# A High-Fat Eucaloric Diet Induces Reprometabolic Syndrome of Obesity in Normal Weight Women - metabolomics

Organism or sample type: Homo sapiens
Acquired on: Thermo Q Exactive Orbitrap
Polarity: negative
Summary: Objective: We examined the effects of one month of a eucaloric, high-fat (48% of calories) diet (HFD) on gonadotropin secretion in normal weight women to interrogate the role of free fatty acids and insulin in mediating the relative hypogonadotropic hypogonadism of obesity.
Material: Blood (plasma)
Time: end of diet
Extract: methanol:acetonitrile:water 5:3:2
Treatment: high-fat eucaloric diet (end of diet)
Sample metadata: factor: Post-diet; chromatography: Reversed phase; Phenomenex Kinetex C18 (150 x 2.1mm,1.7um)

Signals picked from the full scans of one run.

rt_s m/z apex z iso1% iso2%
32 131.001 1.9e5 - - -
32 535.049 1.8e5 - - -
32 563.116 1.2e5 - - -
32 170.832 3.4e5 - - -
32 194.937 2.1e5 - - -
32 133.032 1.7e5 - - -
32 543.038 1.6e5 2 74 -
32 552.024 1.3e5 - - -
32 206.860 1.3e5 - - -
32 112.039 1.2e5 - - -
33 342.999 4.8e5 - - -
33 674.033 4.0e5 1 34 -
33 757.044 3.6e5 - - -
33 402.954 3.3e5 - - -
33 775.016 2.0e5 - - -
33 365.992 1.3e5 - - -
33 256.991 1.2e5 - - -
33 772.010 2.6e5 - - -
33 446.976 1.9e5 - - -
33 448.990 1.5e5 - - -
33 127.947 1.5e5 - - -
33 367.005 1.1e5 - - -
33 157.050 1.0e5 - - -
33 208.857 7.2e4 - - -
33 148.863 5.0e5 - - -
33 351.012 4.8e5 - - -
33 445.979 2.9e5 - - -
33 524.985 2.3e5 - - -
33 268.871 1.9e5 - - -
33 476.084 1.7e5 - - -
33 786.974 1.3e5 - - -
33 386.989 1.1e5 - - -
34 172.027 1.4e5 - - -
34 156.983 1.3e5 - - -
34 210.864 1.1e5 - - -
34 190.038 1.1e5 - - -
34 176.022 1.0e5 - - -
34 106.013 8.3e4 - - -
34 112.003 7.6e4 - - -
34 85.999 5.0e5 - - -
34 300.005 4.5e5 - - -
34 174.946 3.7e5 - - -
34 464.987 3.6e5 - - -
34 176.935 3.5e5 - - -
34 98.972 2.8e5 - - -
34 409.986 2.8e5 - - -
34 193.035 2.6e5 - - -
34 124.990 2.5e5 - - -
34 256.016 2.5e5 - - -
34 358.980 2.4e5 - - -
34 441.972 2.2e5 - - -
34 368.986 2.1e5 - - -
34 161.841 2.0e5 - - -
34 340.000 2.0e5 - - -
34 140.045 1.9e5 - - -
34 539.949 1.6e5 - - -
34 370.980 1.3e5 - - -
34 170.056 1.1e5 - - -
34 436.487 1.1e5 - - -
34 196.894 1.1e5 - - -
34 357.994 1.0e5 - - -
34 188.023 9.2e4 - - -
34 102.055 6.9e4 - - -
34 475.953 6.3e4 - - -
34 329.483 5.1e5 - - -
34 125.945 5.1e5 - - -
34 342.988 4.9e5 - - -
34 355.985 4.7e5 - - -
34 356.983 4.3e5 - - -
34 462.990 4.2e5 - - -
34 290.993 4.0e5 - - -
34 190.892 3.6e5 - - -
34 106.921 3.4e5 - - -
34 74.939 3.3e5 - - -
34 192.889 3.2e5 - - -
34 331.480 3.0e5 - - -
34 185.949 2.8e5 - - -
34 357.982 2.7e5 - - -
34 305.977 2.6e5 - - -
34 200.973 2.6e5 - - -
34 327.486 2.4e5 - - -
34 227.984 2.4e5 - - -
34 407.990 2.3e5 - - -
34 91.965 2.1e5 - - -
34 463.988 2.0e5 - - -
34 383.485 1.8e5 - - -
34 411.984 1.8e5 - - -
34 332.480 1.8e5 - - -
34 252.974 1.7e5 - - -
34 515.993 1.6e5 - - -
34 110.916 1.6e5 - - -
34 208.934 1.5e5 - - -
34 149.011 1.5e5 - - -
34 177.859 1.5e5 - - -
34 517.990 1.4e5 - - -
34 461.992 1.4e5 - - -
34 384.484 1.4e5 - - -
34 178.858 1.4e5 - - -
34 447.982 1.4e5 - - -
34 159.844 1.3e5 - - -
34 410.985 1.3e5 - - -
34 116.003 1.2e5 - - -
34 224.007 1.2e5 - - -
34 180.498 1.2e5 - - -
34 417.946 1.1e5 - - -
34 421.481 1.1e5 - - -
34 146.966 1.1e5 - - -
34 485.979 9.9e4 - - -
34 179.860 9.7e4 - - -
34 275.481 8.8e4 - - -
34 458.996 7.8e4 - - -
34 204.070 7.2e4 - - -
34 216.928 6.9e4 - - -
35 354.986 4.5e5 - - -
35 100.998 4.4e5 - - -
35 108.918 4.3e5 - - -
35 330.482 4.3e5 - - -
35 299.986 3.8e5 - - -
35 152.046 2.2e5 - - -
35 353.987 1.9e5 - - -
35 382.486 1.9e5 - - -
35 381.487 1.5e5 - - -
35 174.860 1.3e5 - - -
35 154.915 1.1e5 - - -
35 435.490 1.1e5 - - -
35 302.981 1.1e5 - - -
35 437.488 9.7e4 - - -
35 84.008 4.3e5 - - -
35 111.019 3.5e5 - - -
35 164.835 3.4e5 - - -
35 375.985 2.4e5 - - -
35 167.996 2.3e5 - - -
35 460.993 2.1e5 - - -
35 415.948 1.8e5 - - -
35 395.967 1.7e5 - - -
35 489.491 1.6e5 - - -
35 487.976 1.2e5 - - -
35 171.040 1.2e5 - - -
35 122.974 1.2e5 - - -
35 158.846 1.1e5 - - -
35 194.886 8.5e4 - - -
35 221.012 4.8e5 - - -
35 286.026 4.3e5 - - -
35 165.040 3.8e5 - - -
35 160.061 3.4e5 - - -
35 156.924 2.9e5 - - -
35 126.997 2.5e5 - - -
35 96.921 2.5e5 - - -
35 182.031 2.4e5 - - -
35 200.931 2.1e5 - - -
35 432.976 2.1e5 - - -
35 134.035 2.1e5 - - -
35 180.859 2.0e5 - - -
35 246.882 1.8e5 - - -
35 168.831 1.8e5 - - -
35 189.040 1.6e5 - - -
35 369.984 1.5e5 - - -
35 140.010 1.5e5 - - -
35 123.019 1.4e5 - - -
35 434.972 1.3e5 - - -
35 99.006 1.2e5 - - -
35 152.001 1.2e5 - - -
35 139.015 7.7e4 - - -
35 173.081 6.8e4 - - -
35 94.003 6.5e4 - - -
35 405.960 5.9e4 - - -
36 163.839 5.3e5 - - -
36 88.011 5.2e5 - - -
36 174.839 5.0e5 - - -
36 439.928 4.8e5 - - -
36 172.842 4.8e5 - - -
36 185.056 4.1e5 - - -
36 724.975 3.5e5 1 41 28
36 204.994 3.4e5 - - -
36 463.954 3.0e5 - - -
36 252.881 2.9e5 - - -
36 154.868 2.4e5 - - -
36 181.000 2.3e5 - - -
36 157.862 2.3e5 - - -
36 688.997 2.3e5 1 54 -
36 250.880 2.0e5 - - -
36 249.881 1.9e5 - - -
36 96.008 1.9e5 - - -
36 184.943 1.8e5 - - -
36 176.836 1.7e5 - - -
36 322.002 1.6e5 - - -
36 335.982 1.6e5 - - -
36 167.834 1.5e5 - - -
36 366.985 1.5e5 - - -
36 760.952 1.4e5 - - -
36 379.024 1.4e5 - - -
36 762.949 1.1e5 - - -
36 139.025 1.0e5 - - -
36 351.977 9.9e4 - - -
36 120.019 6.8e4 - - -
36 548.000 4.8e5 - - -
36 206.031 4.1e5 - - -
36 199.010 4.0e5 - - -
36 201.025 4.0e5 - - -
36 203.103 3.9e5 - - -
36 125.034 3.9e5 - - -
36 91.002 3.7e5 - - -
36 137.873 3.6e5 - - -
36 244.968 3.4e5 - - -
36 155.951 3.2e5 - - -
36 173.962 2.8e5 - - -
36 99.924 2.8e5 - - -
36 124.014 2.7e5 - - -
36 139.870 2.5e5 - - -
36 102.018 2.5e5 - - -
36 121.013 2.3e5 - - -
36 144.029 2.3e5 - - -
36 187.009 2.2e5 - - -
36 171.027 2.2e5 - - -
36 110.023 2.1e5 - - -
36 186.045 2.1e5 - - -
36 129.029 1.9e5 - - -
36 156.865 1.9e5 - - -
36 403.950 1.8e5 - - -
36 257.984 1.6e5 - - -
36 126.030 1.4e5 - - -
36 65.013 1.3e5 - - -
36 151.873 1.2e5 - - -
36 97.003 1.2e5 - - -
36 126.018 1.2e5 - - -
36 96.019 1.2e5 - - -
36 150.886 1.0e5 - - -
36 152.936 9.6e4 - - -
36 151.050 8.0e4 - - -
36 212.887 7.8e4 - - -
36 443.921 7.7e4 - - -
36 150.066 7.6e4 - - -
36 120.055 6.8e4 - - -
36 99.019 5.2e5 - - -
36 136.050 5.0e5 - - -
36 73.028 4.7e5 - - -
36 82.028 4.6e5 - - -
36 264.998 4.4e5 - - -
36 157.061 4.4e5 - - -
36 260.024 4.4e5 - - -
36 132.899 4.3e5 - - -
36 112.998 4.2e5 - - -
36 122.035 4.2e5 - - -
36 69.008 4.2e5 - - -
36 226.976 4.2e5 - - -
36 107.024 4.0e5 - - -
36 95.024 4.0e5 - - -
36 87.019 3.5e5 - - -
36 98.965 3.3e5 - - -
36 114.018 3.2e5 - - -
36 234.976 3.0e5 - - -
36 137.891 2.8e5 - - -
36 127.000 2.8e5 - - -
36 150.889 2.7e5 - - -
36 112.984 2.7e5 - - -
36 201.038 2.6e5 - - -
36 143.045 2.5e5 - - -
36 108.019 2.4e5 - - -
36 165.004 2.3e5 - - -
36 148.051 2.1e5 - - -
36 142.050 2.1e5 - - -
36 189.087 2.1e5 - - -
36 343.047 1.9e5 - - -
36 172.946 1.9e5 - - -
36 112.014 1.7e5 - - -
36 157.011 1.7e5 - - -
36 118.898 1.7e5 - - -
36 100.003 1.6e5 - - -
36 121.039 1.5e5 - - -
36 155.045 1.4e5 - - -
36 157.122 1.4e5 - - -
36 127.014 1.3e5 - - -
36 138.030 1.3e5 - - -
36 164.046 1.2e5 - - -
36 144.065 1.1e5 - - -
36 218.991 1.1e5 - - -
36 139.050 1.0e5 - - -
36 119.024 1.0e5 - - -
36 236.971 9.6e4 - - -
36 150.030 8.6e4 - - -
36 118.040 7.8e4 - - -
36 169.061 6.8e4 - - -
36 255.233 6.8e4 - - -
36 132.055 6.6e4 - - -
36 84.019 6.4e4 - - -
36 138.889 6.0e4 - - -
36 116.024 5.3e4 - - -
37 181.050 4.7e5 - - -
37 321.966 4.3e5 - - -
37 144.011 3.6e5 - - -
37 181.036 3.3e5 - - -
37 162.893 3.0e5 - - -
37 87.044 2.8e5 - - -
37 255.088 2.4e5 - - -
37 110.035 2.4e5 - - -
37 156.894 2.1e5 - - -
37 323.964 1.9e5 - - -
37 171.077 1.9e5 - - -
37 189.003 1.7e5 - - -
37 187.097 1.6e5 - - -
37 82.040 1.2e5 - - -
37 143.070 1.1e5 - - -
37 105.959 9.0e4 - - -
37 130.040 7.9e4 - - -
37 84.989 7.9e4 - - -
37 346.011 3.3e5 - - -
37 161.986 2.4e5 - - -
37 159.893 2.2e5 - - -
37 260.999 2.0e5 - - -
37 172.957 2.0e5 - - -
37 331.995 1.4e5 - - -
37 150.022 1.3e5 - - -
37 158.892 1.1e5 - - -
37 244.998 1.1e5 - - -
37 383.967 2.6e5 - - -
37 181.965 2.2e5 - - -
37 76.969 1.3e5 - - -
37 95.979 1.1e5 - - -
37 161.893 1.0e5 - - -
37 84.950 8.9e4 - - -
37 214.048 8.2e4 - - -
37 227.997 7.1e4 - - -
37 391.032 6.8e4 - - -
37 230.992 5.6e4 - - -
37 193.023 5.2e4 - - -
38 249.022 4.1e5 - - -
38 243.039 3.9e5 - - -
38 203.020 3.4e5 - - -
38 411.004 2.9e5 - - -
38 79.956 2.2e5 - - -
38 274.141 1.6e5 - - -
38 125.006 1.5e5 - - -
38 221.984 1.5e5 - - -
38 205.017 1.2e5 - - -
38 183.962 8.3e4 - - -
38 206.010 4.7e4 - - -
38 146.058 3.8e5 - - -
38 120.011 3.6e5 - - -
38 292.059 2.5e5 - - -
38 213.049 1.1e5 - - -
38 265.021 9.4e4 - - -
38 210.065 7.0e4 - - -
38 125.003 5.7e4 - - -
38 232.047 5.3e4 - - -
38 293.136 3.8e4 - - -
38 159.029 5.2e5 - - -
38 323.110 4.9e5 - - -
38 175.024 4.7e5 - - -
38 130.050 4.4e5 - - -
38 117.018 4.4e5 - - -
38 313.113 4.3e5 - - -
38 213.017 4.3e5 - - -
38 278.982 4.1e5 - - -
38 125.023 3.2e5 - - -
38 95.012 3.1e5 - - -
38 193.035 3.0e5 - - -
38 300.076 2.8e5 - - -
38 167.043 2.5e5 - - -
38 247.023 2.3e5 - - -
38 304.000 2.2e5 - - -
38 141.018 1.9e5 - - -
38 237.061 1.7e5 - - -
38 99.007 1.7e5 - - -
38 299.098 1.6e5 - - -
38 241.999 1.5e5 - - -
38 395.096 1.3e5 - - -
38 254.044 1.3e5 - - -
38 461.086 1.2e5 - - -
38 320.158 1.1e5 - - -
38 283.104 1.1e5 - - -
38 296.099 1.0e5 - - -
38 272.066 1.0e5 - - -
38 402.165 9.0e4 - - -
38 218.067 8.7e4 - - -
38 163.024 7.6e4 - - -
38 275.018 7.3e4 - - -
38 336.061 6.6e4 - - -
38 148.061 5.1e4 - - -
38 242.052 5.0e4 - - -
38 457.097 4.9e4 - - -
38 405.048 4.5e4 - - -
38 171.138 4.5e4 - - -
38 231.027 4.4e4 - - -
39 223.046 3.6e5 - - -
39 357.104 1.7e5 - - -
39 83.012 1.2e5 - - -
39 226.057 1.2e5 - - -
39 222.062 1.2e5 - - -
39 316.117 1.0e5 - - -
39 97.028 9.6e4 - - -
39 434.107 9.4e4 - - -
39 271.067 9.4e4 - - -
39 347.108 8.7e4 - - -
39 381.102 8.0e4 - - -
39 353.561 7.6e4 - - -
39 302.101 6.8e4 - - -
39 107.034 5.9e4 - - -
39 217.048 5.8e4 - - -
39 267.072 5.3e4 - - -
39 200.054 4.6e4 - - -
